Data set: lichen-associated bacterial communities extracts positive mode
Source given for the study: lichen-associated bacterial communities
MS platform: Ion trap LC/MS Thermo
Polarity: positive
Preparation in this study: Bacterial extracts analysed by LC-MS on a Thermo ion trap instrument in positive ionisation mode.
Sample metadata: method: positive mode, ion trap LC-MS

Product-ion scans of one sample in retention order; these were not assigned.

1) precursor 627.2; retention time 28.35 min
308.8; 21
357.2; 80
365.0; 10
371.8; 18
426.4; 47
431.4; 16
453.4; 11
456.9; 58
487.4; 37
505.2; 42
506.8; 12
529.2; 23
542.6; 96
568.5; 36
570.6; 73
572.6; 19
578.3; 18
583.1; 86
591.4; 10
596.2; 15
601.3; 43
607.7; 12
608.9; 69
609.5; 48
625.6; 4
627.4; 100

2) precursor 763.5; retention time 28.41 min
364.1; 17
417.3; 5
462.0; 3
463.3; 87
464.3; 4
480.4; 3
510.7; 4
552.2; 11
569.2; 7
601.9; 3
614.1; 2
618.5; 24
639.1; 3
646.3; 33
647.2; 12
656.2; 3
662.1; 3
663.6; 12
664.4; 92
665.2; 16
669.5; 4
677.3; 8
680.2; 4
691.1; 5
694.4; 2
701.1; 3
704.5; 6
707.3; 2
709.5; 4
712.4; 4
717.4; 15
718.5; 6
735.6; 8
745.4; 100
746.4; 11
763.6; 6

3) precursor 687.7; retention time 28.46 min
380.9; 17
415.1; 37
425.7; 36
439.2; 25
448.1; 11
461.4; 17
498.9; 13
511.2; 8
521.2; 48
542.7; 7
558.1; 48
563.5; 11
591.6; 19
605.3; 17
610.1; 8
617.2; 17
619.3; 31
624.2; 40
637.7; 20
640.9; 19
644.4; 40
651.9; 42
655.3; 31
656.1; 22
658.5; 23
660.3; 18
661.7; 11
663.7; 34
669.4; 86
672.9; 3
681.0; 39
685.9; 10
688.0; 100

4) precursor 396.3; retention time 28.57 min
164.8; 3
178.5; 2
186.1; 4
202.9; 6
212.8; 9
238.9; 2
243.7; 3
253.5; 6
255.1; 38
256.1; 3
281.0; 12
283.1; 8
284.3; 7
295.3; 7
298.1; 38
305.0; 2
311.0; 41
312.1; 14
320.6; 3
321.7; 9
327.1; 3
328.5; 2
335.6; 4
337.3; 5
338.1; 100
339.0; 15
351.9; 5
360.1; 2
361.1; 3
364.9; 3
366.9; 3
368.2; 6
377.9; 12
379.2; 3
388.8; 4
396.1; 4

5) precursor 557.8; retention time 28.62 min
186.1; 53
196.8; 23
339.2; 37
372.9; 62
379.0; 25
381.5; 79
388.3; 50
406.7; 17
420.5; 20
431.3; 18
436.3; 33
439.8; 79
443.5; 37
463.8; 15
464.7; 27
472.2; 28
474.1; 23
484.4; 27
486.3; 40
499.2; 100
510.6; 66
511.3; 41
512.4; 19
513.4; 32
514.3; 63
517.1; 23
520.1; 38
522.2; 16
525.9; 35
529.3; 50
530.1; 48
531.5; 19
538.2; 18
539.7; 77
540.3; 52
557.8; 54

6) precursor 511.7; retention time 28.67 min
181.1; 20
206.9; 43
233.6; 43
238.9; 20
241.6; 63
251.3; 11
255.0; 17
259.0; 14
269.3; 9
293.3; 16
327.1; 10
330.5; 14
333.9; 15
335.8; 20
356.7; 20
381.3; 34
387.9; 16
390.7; 16
394.2; 8
396.2; 15
397.7; 11
405.8; 16
413.4; 51
424.1; 15
428.4; 7
442.1; 50
449.2; 57
454.4; 30
455.7; 6
461.1; 16
470.1; 9
480.4; 14
481.3; 10
493.0; 100
494.4; 15
509.4; 13

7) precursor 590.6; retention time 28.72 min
232.3; 23
243.2; 18
270.2; 23
305.2; 6
308.8; 19
316.8; 10
359.5; 4
376.1; 8
407.1; 10
417.3; 6
425.4; 6
462.1; 31
470.6; 3
472.2; 9
475.2; 11
480.0; 6
487.1; 23
490.1; 100
502.6; 4
503.4; 6
505.0; 61
521.2; 4
531.3; 5
534.4; 4
544.8; 29
558.3; 4
560.9; 49
572.7; 19
587.2; 9
588.5; 25
590.6; 42

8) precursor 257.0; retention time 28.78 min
82.6; 3
83.9; 2
95.8; 6
108.9; 4
112.7; 8
156.5; 2
158.9; 1
165.2; 2
170.0; 5
173.0; 3
174.1; 2
183.2; 8
199.0; 6
200.1; 13
201.2; 5
210.8; 15
212.0; 3
212.9; 26
214.0; 4
215.1; 3
217.3; 6
218.1; 4
220.9; 3
225.6; 9
226.3; 7
227.7; 39
229.1; 11
229.9; 8
236.3; 3
237.9; 49
238.9; 43
240.2; 11
242.2; 9
246.7; 3
251.0; 5
257.0; 100

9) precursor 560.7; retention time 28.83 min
245.0; 78
262.7; 8
302.1; 36
306.6; 32
310.9; 81
320.2; 41
324.1; 26
361.8; 8
376.4; 13
389.1; 16
408.1; 10
423.7; 18
424.6; 37
434.1; 47
441.1; 27
445.7; 33
446.7; 67
460.3; 38
461.1; 7
474.4; 23
475.2; 28
480.2; 14
486.7; 30
492.9; 84
501.1; 51
503.4; 53
513.1; 7
517.0; 30
519.9; 15
525.0; 14
530.9; 20
533.3; 55
542.1; 100
543.0; 37
556.5; 32
560.3; 70

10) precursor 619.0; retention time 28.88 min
330.3; 35
364.1; 21
367.2; 12
368.4; 26
375.3; 9
405.0; 32
414.4; 15
431.4; 50
434.5; 6
465.3; 17
484.2; 8
501.9; 14
504.7; 14
506.8; 5
519.6; 7
520.4; 30
532.4; 7
551.1; 100
554.9; 7
556.1; 12
595.0; 13
600.3; 97
601.3; 35
619.0; 11

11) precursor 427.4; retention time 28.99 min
156.9; 2
185.0; 8
185.9; 3
243.0; 100
244.1; 13
341.2; 4
349.9; 5
357.5; 4
383.5; 5
391.2; 2
409.3; 8
418.2; 6
427.3; 12

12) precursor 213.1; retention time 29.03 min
70.0; 5
86.9; 3
88.3; 3
94.0; 2
119.3; 7
134.9; 3
142.0; 2
144.9; 3
145.7; 4
148.8; 2
155.0; 5
156.0; 7
156.9; 2
166.9; 9
167.8; 12
170.0; 3
170.9; 5
184.0; 40
185.1; 100
186.2; 6
188.5; 6
194.3; 5
195.1; 12
196.9; 3
198.1; 2
202.6; 2
211.1; 2
213.1; 62

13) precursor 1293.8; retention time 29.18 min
611.3; 13
686.9; 48
867.3; 35
907.2; 100
983.6; 41
994.1; 24
1029.2; 17
1151.9; 53
1157.4; 41
1160.9; 20
1173.0; 92
1180.3; 4
1228.0; 18
1249.6; 19
1251.8; 42
1253.4; 29
1273.2; 41
1275.0; 24

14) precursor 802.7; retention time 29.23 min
304.9; 55
323.1; 78
477.0; 35
516.0; 20
523.2; 35
546.0; 19
547.0; 16
603.0; 29
605.9; 23
609.0; 26
613.1; 25
622.4; 43
636.2; 15
644.3; 47
667.8; 48
689.2; 30
690.7; 24
692.8; 16
700.5; 18
703.3; 52
710.9; 9
715.3; 33
716.3; 29
734.1; 39
735.2; 94
743.8; 22
745.9; 22
761.6; 20
767.4; 35
770.2; 22
773.1; 36
775.3; 60
784.0; 100
787.8; 21
789.8; 11
801.1; 30

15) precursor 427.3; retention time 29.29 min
308.3; 5
310.5; 3
311.1; 100
330.3; 3
340.9; 9
343.5; 4
357.3; 7
388.9; 11
391.6; 7
408.3; 3
409.2; 12
410.2; 5
427.2; 42

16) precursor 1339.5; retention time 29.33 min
796.1; 21
881.7; 24
893.3; 11
1111.6; 30
1178.8; 19
1189.7; 7
1223.8; 3
1235.8; 9
1262.5; 5
1303.3; 14
1306.3; 100
1318.5; 10

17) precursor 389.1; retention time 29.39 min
253.0; 14
270.9; 15
293.5; 3
317.2; 14
335.1; 73
352.3; 3
353.1; 100
370.5; 2
371.1; 71

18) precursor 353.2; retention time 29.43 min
199.2; 3
226.9; 4
235.1; 4
243.1; 2
245.0; 6
253.0; 20
270.0; 2
271.0; 67
285.1; 8
297.1; 3
311.2; 3
317.2; 34
335.1; 100
338.2; 2

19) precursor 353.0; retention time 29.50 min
196.9; 2
215.0; 3
226.9; 3
234.1; 2
235.0; 6
239.0; 3
243.2; 4
252.4; 7
253.1; 16
258.8; 2
267.1; 3
271.1; 92
275.2; 3
282.9; 4
284.3; 3
285.2; 15
291.2; 3
293.3; 2
297.2; 3
299.2; 2
307.2; 2
311.2; 5
317.2; 58
325.4; 2
335.1; 100

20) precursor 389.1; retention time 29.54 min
244.9; 3
271.0; 7
285.0; 2
317.2; 7
335.1; 36
353.1; 100
370.3; 4
371.2; 55

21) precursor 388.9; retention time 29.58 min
194.0; 2
195.1; 2
244.6; 2
253.1; 5
270.9; 8
285.0; 3
293.3; 3
316.8; 4
335.0; 50
335.7; 3
353.1; 100
371.1; 77

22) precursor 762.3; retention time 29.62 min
370.4; 42
381.0; 43
387.9; 27
419.0; 10
435.8; 6
443.4; 18
467.4; 37
519.1; 47
529.4; 42
540.1; 10
543.2; 3
556.3; 31
560.0; 28
590.9; 8
599.2; 8
605.2; 15
621.1; 6
635.8; 31
638.5; 13
649.7; 14
657.7; 3
664.0; 13
674.7; 65
676.5; 4
691.2; 18
693.5; 11
694.3; 100
716.3; 23
729.4; 12
735.8; 47
741.7; 35
743.8; 67
744.4; 27
762.3; 21

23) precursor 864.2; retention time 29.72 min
435.9; 35
461.0; 13
465.4; 12
467.8; 32
563.1; 5
587.5; 16
610.9; 17
630.9; 7
661.3; 27
665.3; 20
684.0; 17
691.7; 11
722.9; 21
726.7; 26
727.6; 22
744.1; 31
745.2; 47
748.8; 57
757.0; 37
761.0; 10
762.7; 5
763.8; 13
778.5; 86
788.9; 15
795.1; 81
801.5; 9
804.2; 9
806.4; 100
812.8; 72
822.0; 15
833.5; 47
834.2; 36
835.8; 26
837.9; 6
846.0; 59
847.3; 22

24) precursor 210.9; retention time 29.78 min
70.0; 30
80.9; 4
85.9; 26
100.2; 4
108.9; 6
110.7; 10
121.1; 3
127.0; 6
130.9; 6
137.0; 3
138.0; 6
141.5; 3
155.0; 27
165.1; 5
166.2; 13
167.0; 14
168.5; 2
169.1; 6
183.0; 100
192.3; 11
193.1; 20
194.1; 21

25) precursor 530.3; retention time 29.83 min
179.0; 22
223.7; 9
270.2; 29
271.8; 30
328.2; 19
337.3; 20
365.2; 17
373.4; 29
378.4; 16
386.9; 8
390.1; 44
394.8; 14
408.9; 7
412.7; 71
415.1; 24
417.4; 24
430.7; 70
435.5; 44
445.0; 9
445.7; 9
466.1; 25
471.4; 97
480.2; 24
483.8; 11
484.8; 20
487.4; 38
489.2; 49
490.4; 19
496.7; 24
499.3; 23
502.2; 100
511.5; 98
512.6; 82
513.3; 66
515.2; 10
530.5; 22

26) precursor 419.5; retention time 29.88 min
119.9; 18
148.9; 8
199.8; 7
227.9; 7
231.8; 9
234.8; 36
240.1; 7
250.9; 13
255.3; 39
269.1; 15
293.0; 17
295.0; 10
309.8; 16
314.6; 13
321.3; 9
322.6; 8
334.0; 9
345.5; 8
348.4; 10
351.2; 8
352.0; 10
355.9; 21
357.4; 23
359.2; 18
360.5; 17
365.1; 11
373.1; 24
374.5; 7
391.3; 8
399.5; 100
401.1; 98
402.2; 29
410.2; 43
413.0; 27
417.1; 20
419.5; 93

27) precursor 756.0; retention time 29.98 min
415.5; 37
419.2; 15
424.2; 21
455.4; 27
456.3; 24
494.0; 15
507.5; 14
587.9; 18
596.3; 19
599.1; 15
601.0; 33
611.1; 24
612.9; 23
614.4; 19
619.3; 41
625.5; 23
632.1; 30
639.9; 33
642.4; 22
665.0; 31
681.8; 54
686.5; 80
688.6; 33
700.8; 38
704.6; 41
709.8; 22
712.8; 78
713.7; 21
714.5; 25
716.0; 15
722.9; 42
724.3; 49
726.9; 30
737.2; 81
738.3; 100
741.1; 24

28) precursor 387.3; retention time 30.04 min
149.1; 18
177.1; 12
191.9; 11
218.0; 12
222.3; 26
230.2; 23
231.1; 13
238.0; 10
244.2; 32
253.2; 42
271.0; 9
276.9; 13
277.6; 25
282.0; 11
302.3; 12
303.9; 35
307.3; 14
311.3; 12
312.9; 16
318.8; 10
320.7; 20
323.4; 12
326.2; 11
327.2; 17
327.8; 29
340.6; 24
344.0; 22
349.8; 10
351.3; 67
355.2; 30
359.1; 37
367.6; 39
369.1; 100
370.0; 12
383.0; 28
387.6; 32

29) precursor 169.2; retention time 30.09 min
70.0; 9
80.9; 6
83.0; 10
85.9; 7
92.0; 100
93.2; 32
94.9; 8
98.8; 7
112.4; 24
128.1; 5
140.1; 4
140.9; 5
143.0; 10
145.7; 5
150.7; 9
151.7; 11
152.9; 11
154.6; 10
160.6; 8
164.6; 21

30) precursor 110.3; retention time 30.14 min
82.9; 4
98.2; 100
99.1; 10
100.8; 3
101.5; 2
103.9; 3
106.1; 9
106.9; 11
108.0; 5
